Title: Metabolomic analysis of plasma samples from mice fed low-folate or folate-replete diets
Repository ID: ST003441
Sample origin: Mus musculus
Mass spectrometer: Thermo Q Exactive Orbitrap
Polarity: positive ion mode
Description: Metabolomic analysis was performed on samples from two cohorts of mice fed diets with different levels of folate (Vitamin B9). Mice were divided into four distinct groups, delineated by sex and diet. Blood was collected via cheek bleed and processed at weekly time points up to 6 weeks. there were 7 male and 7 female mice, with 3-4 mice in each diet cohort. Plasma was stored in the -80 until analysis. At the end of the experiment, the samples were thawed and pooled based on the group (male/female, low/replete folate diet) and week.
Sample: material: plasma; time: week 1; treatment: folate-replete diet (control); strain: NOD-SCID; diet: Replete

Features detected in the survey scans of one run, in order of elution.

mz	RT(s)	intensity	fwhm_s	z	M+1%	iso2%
101.060	480	1.8e5	43	-	-	-
168.138	480	1.7e5	69	-	-	-
245.132	480	1.6e5	22	-	-	-
109.101	480	1.4e5	46	-	-	-
874.930	482	8.5e5	18	-	-	-
144.102	482	3.5e5	15	-	-	-
963.912	482	2.6e5	20	-	-	-
696.673	482	1.7e5	14	-	-	-
875.331	483	1.0e6	20	-	-	-
794.299	483	7.1e5	22	-	-	-
875.729	483	5.2e5	13	-	-	-
972.919	483	4.4e5	22	-	-	-
130.068	483	3.1e5	7	-	-	-
969.915	483	2.1e5	19	-	-	-
275.103	483	1.3e5	14	-	-	-
831.569	483	1.1e5	14	-	-	-
972.033	484	3.8e5	11	-	-	-
301.082	484	2.4e5	9	-	-	-
385.003	484	2.3e5	20	-	-	-
252.048	484	2.0e5	36	-	-	-
716.130	484	2.0e5	5	-	-	-
735.395	484	1.7e5	12	-	-	-
869.227	484	1.6e5	7	-	-	-
837.614	484	1.4e5	20	-	-	-
875.430	485	9.2e5	34	-	-	-
180.087	485	6.4e5	11	-	-	-
244.079	485	6.3e5	13	-	-	-
134.081	485	3.8e5	21	-	-	-
391.101	485	3.7e5	12	-	-	-
266.111	485	3.5e5	18	-	-	-
834.916	485	3.3e5	13	-	-	-
281.030	485	2.7e5	15	-	-	-
290.160	485	2.7e5	11	-	-	-
889.730	485	2.2e5	14	-	-	-
127.039	485	1.9e5	13	-	-	-
315.082	486	4.7e5	14	-	-	-
386.146	486	4.2e5	11	-	-	-
971.473	486	3.1e5	8	-	-	-
204.087	486	2.5e5	14	-	-	-
405.199	486	2.3e5	33	-	-	-
